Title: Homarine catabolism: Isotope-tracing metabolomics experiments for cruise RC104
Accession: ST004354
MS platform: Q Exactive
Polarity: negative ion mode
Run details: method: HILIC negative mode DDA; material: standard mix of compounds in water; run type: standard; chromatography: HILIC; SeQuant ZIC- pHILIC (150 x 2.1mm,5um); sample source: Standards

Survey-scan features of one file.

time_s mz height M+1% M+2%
167 174.066 2.4e4 - -
167 156.056 2.4e4 - -
167 76.003 2.4e4 - -
167 84.044 2.4e4 - -
167 158.046 2.1e4 - -
167 95.060 2.0e4 - -
167 216.088 2.0e4 - -
167 100.998 1.9e4 - -
167 137.046 1.9e4 - -
167 200.057 1.8e4 - -
167 125.071 1.7e4 - -
167 199.073 1.7e4 - -
167 79.029 1.6e4 - -
167 149.082 1.6e4 - -
167 94.040 1.6e4 - -
167 142.040 1.5e4 - -
167 137.071 1.3e4 - -
167 99.055 1.3e4 - -
167 334.896 1.1e4 - -
167 126.019 1.1e4 - -
169 76.987 3.8e4 - -
169 273.917 1.6e4 - -
170 124.059 1.2e4 - -
171 94.003 2.1e4 - -
171 251.032 1.7e4 - -
171 194.939 1.4e4 - -
173 171.067 6.5e4 - -
173 297.153 1.3e4 - -
173 156.995 1.2e4 - -
174 101.034 1.6e4 - -
174 61.027 1.1e4 - -
174 147.019 1.1e4 - -
175 85.039 1.2e4 - -
175 216.075 1.1e4 - -
177 121.028 3.2e4 - -
177 294.903 2.3e4 - -
177 212.361 1.1e4 - -
178 61.036 3.2e4 - -
178 87.007 1.6e4 - -
178 281.248 1.4e4 - -
178 312.011 1.3e4 - -
179 98.933 1.2e4 - -
181 211.280 4.4e4 - -
181 198.954 1.5e4 - -
181 109.076 1.3e4 - -
184 212.017 3.9e4 - -
185 132.867 1.3e4 - -
186 61.014 2.7e4 - -
186 110.024 1.4e4 - -
186 171.102 1.4e4 - -
186 188.093 1.3e4 - -
186 123.066 1.3e4 - -
186 154.946 1.3e4 - -
186 294.179 1.2e4 - -
186 253.144 1.1e4 - -
187 146.071 3.8e4 - -
187 191.093 1.8e4 - -
187 191.057 1.1e4 - -
188 61.002 1.6e4 - -
188 61.021 1.1e4 - -
188 98.966 1.1e4 - -
188 61.020 1.1e4 - -
190 337.331 1.2e4 - -
191 87.007 1.7e4 - -
192 76.987 3.8e4 - -
194 66.008 3.6e4 - -
194 146.071 2.8e4 - -
194 84.019 2.5e4 - -
194 115.002 1.2e4 - -
195 121.028 3.3e4 - -
195 374.977 2.1e4 - -
195 209.948 1.9e4 - -
195 296.977 1.7e4 - -
195 206.994 1.5e4 - -
195 211.073 1.3e4 - -
195 181.002 1.1e4 - -
196 212.018 3.8e4 - -
196 165.077 3.3e4 - -
196 99.925 2.1e4 - -
196 334.941 2.0e4 - -
196 235.953 1.9e4 - -
196 147.019 1.3e4 - -
197 211.280 5.4e4 - -
197 124.010 3.7e4 - -
197 268.969 3.7e4 - -
197 133.059 2.9e4 - -
197 216.089 2.0e4 - -
197 160.948 2.0e4 - -
197 203.093 1.9e4 - -
197 61.005 1.5e4 - -
197 96.959 1.3e4 - -
197 96.044 1.3e4 - -
200 163.004 6.2e4 - -
200 294.179 1.5e4 - -
200 312.056 1.4e4 - -
201 65.997 5.7e4 - -
201 177.077 5.1e4 - -
201 161.082 4.2e4 - -
201 190.073 3.9e4 - -
201 139.050 2.8e4 - -
